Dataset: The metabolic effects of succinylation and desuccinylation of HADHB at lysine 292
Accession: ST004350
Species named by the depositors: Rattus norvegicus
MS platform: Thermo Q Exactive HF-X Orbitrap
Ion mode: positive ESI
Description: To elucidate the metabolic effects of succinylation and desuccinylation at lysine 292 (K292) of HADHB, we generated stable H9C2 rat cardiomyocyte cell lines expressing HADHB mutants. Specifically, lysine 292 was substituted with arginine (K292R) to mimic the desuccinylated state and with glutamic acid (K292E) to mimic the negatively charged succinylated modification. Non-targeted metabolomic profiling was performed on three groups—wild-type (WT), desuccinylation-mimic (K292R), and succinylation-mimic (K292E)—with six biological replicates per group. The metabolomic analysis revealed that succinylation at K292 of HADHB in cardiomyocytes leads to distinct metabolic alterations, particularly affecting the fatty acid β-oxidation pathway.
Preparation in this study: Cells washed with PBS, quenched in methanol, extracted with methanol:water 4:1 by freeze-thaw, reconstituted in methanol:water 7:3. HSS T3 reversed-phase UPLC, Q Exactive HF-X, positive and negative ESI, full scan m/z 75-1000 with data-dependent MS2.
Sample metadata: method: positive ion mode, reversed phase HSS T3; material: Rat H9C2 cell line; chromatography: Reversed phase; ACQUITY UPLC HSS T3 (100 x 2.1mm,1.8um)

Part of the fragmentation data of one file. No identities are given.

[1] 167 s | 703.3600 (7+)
<peak_mz>344.126 378.896 544.205 545.283 559.341 704.877 913.482 1054.296 2378.752</peak_mz>
<int>67 100 44 65 50 65 63 46 55</int>

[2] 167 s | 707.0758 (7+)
<peak_mz>341.185 344.126 356.158 424.217 442.227 585.244 701.414 731.037 802.388 821.890 839.417 2533.227 2626.760 2989.732</peak_mz>
<int>59 100 60 82 62 85 68 62 70 96 72 60 64 63</int>

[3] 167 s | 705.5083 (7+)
<peak_mz>378.896 395.918 561.920 569.255 887.948</peak_mz>
<int>100 36 41 40 50</int>

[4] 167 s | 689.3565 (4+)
<peak_mz>191.119 195.077 195.112 200.139 205.096 209.092 210.125 212.102 213.089 215.140 216.136 219.114 222.125 226.118 228.133 240.099 240.135 241.081 241.137 244.131 258.111 259.093 261.128 299.136 301.044 344.126 351.167 395.208 781.387 781.739 857.455 929.973 930.461 1022.545 1123.571 1171.593</peak_mz>
<int>28 43 39 86 24 30 36 66 96 29 30 19 30 86 18 31 100 49 19 29 65 25 20 25 22 23 23 25 31 20 20 18 21 18 18 26</int>

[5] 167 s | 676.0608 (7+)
<peak_mz>327.167 337.154 341.184 344.126 351.167 355.161 368.192 373.174 385.221 391.199 415.163 424.217 425.213 442.228 443.226 525.266 543.281 544.202 585.256 616.128 625.292 635.331 638.350 655.951 656.369 713.859 714.353 716.279 785.416 895.466 913.452 914.461 916.361 917.377 1042.527 1043.502</peak_mz>
<int>23 30 21 81 21 45 37 23 21 22 38 43 22 47 22 27 35 50 100 20 27 21 25 24 43 33 22 33 32 23 20 23 41 20 32 28</int>

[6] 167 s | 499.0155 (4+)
<peak_mz>139.087 141.101 143.118 155.081 155.118 161.031 165.054 167.080 169.097 169.134 173.092 173.131 175.119 185.091 187.107 195.112 209.092 213.085 217.294 226.116 226.155 240.135 268.894 270.105 270.143 297.190 301.050 540.949 654.348 670.322 738.391 810.947 811.443 973.454 1109.593 1324.698</peak_mz>
<int>14 33 18 30 12 10 14 11 34 16 13 10 10 13 12 16 11 15 13 18 100 14 12 16 10 13 14 17 11 13 13 13 22 11 14 14</int>

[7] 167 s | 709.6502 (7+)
<peak_mz>344.127 351.167 355.165 368.197 373.173 391.200 415.163 424.218 442.230 514.259 525.268 543.282 544.203 585.256 619.310 625.284 638.359 656.371 716.274 769.406 769.632 773.891 774.148 774.400 778.373 785.393 787.305 813.375 821.918 822.396 826.418 830.899 831.408 913.453 916.362 1042.488</peak_mz>
<int>100 28 62 31 41 36 56 56 58 35 34 39 77 97 35 30 30 59 42 32 28 40 28 29 29 50 44 31 40 41 32 51 74 31 54 35</int>

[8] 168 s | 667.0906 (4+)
<peak_mz>183.149 185.091 187.072 189.088 195.077 195.112 197.128 199.071 209.092 212.104 213.086 215.103 215.140 216.136 217.080 222.125 225.043 226.119 227.068 228.070 240.099 240.135 244.131 245.076 258.111 258.142 268.091 286.103 286.140 288.119 298.105 316.116 359.026 387.152 938.495 1090.056</peak_mz>
<int>15 17 34 33 15 24 20 34 16 15 36 25 24 13 34 20 12 47 100 13 16 54 15 14 26 13 14 25 13 22 13 64 35 23 14 12</int>

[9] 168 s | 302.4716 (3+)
<peak_mz>70.066 71.069 72.081 84.045 84.082 86.097 104.053 110.072 111.076 120.081 129.102 130.087 136.062 143.118 147.113 185.092 213.088 241.113 257.138 269.106 285.134 294.181 330.851 366.125 384.134</peak_mz>
<int>100 4 11 5 35 17 43 51 2 16 18 8 7 5 7 3 6 2 4 4 4 3 3 4 8</int>

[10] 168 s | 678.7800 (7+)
<peak_mz>331.161 341.185 344.126 344.229 355.157 373.167 391.190 442.227 543.266 585.244 628.307 652.520 685.864 714.354 722.873 723.354 769.381 773.637 786.406 831.407 2436.449 4249.111</peak_mz>
<int>33 57 53 31 65 36 41 69 36 100 33 33 47 48 65 60 39 39 53 45 34 43</int>

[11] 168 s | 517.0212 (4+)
<peak_mz>147.077 155.083 156.077 159.092 166.758 169.097 173.092 173.128 175.119 183.112 183.149 185.093 186.122 191.118 201.122 213.089 219.114 226.156 240.135 250.881 251.150 267.884 301.016 301.050 320.179 343.914 344.902 345.894 457.801 604.859 722.373 740.442 953.487 1064.587</peak_mz>
<int>60 46 18 27 18 23 20 36 17 19 46 28 25 100 23 27 24 49 21 19 26 19 23 20 17 33 44 47 55 18 18 20 19 20</int>

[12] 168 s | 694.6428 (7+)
<peak_mz>337.149 344.126 355.164 368.196 373.172 391.198 415.162 424.218 442.230 514.264 525.267 543.280 544.203 585.257 586.258 625.293 635.331 643.308 655.753 656.352 713.868 714.362 716.274 769.407 769.887 773.643 773.897 774.148 778.372 778.885 785.414 787.309 907.468 916.358 1042.496 1043.502</peak_mz>
<int>42 100 55 39 31 30 51 48 54 38 35 38 63 99 28 37 33 28 26 54 28 26 49 33 34 26 34 30 61 55 43 38 25 52 34 27</int>
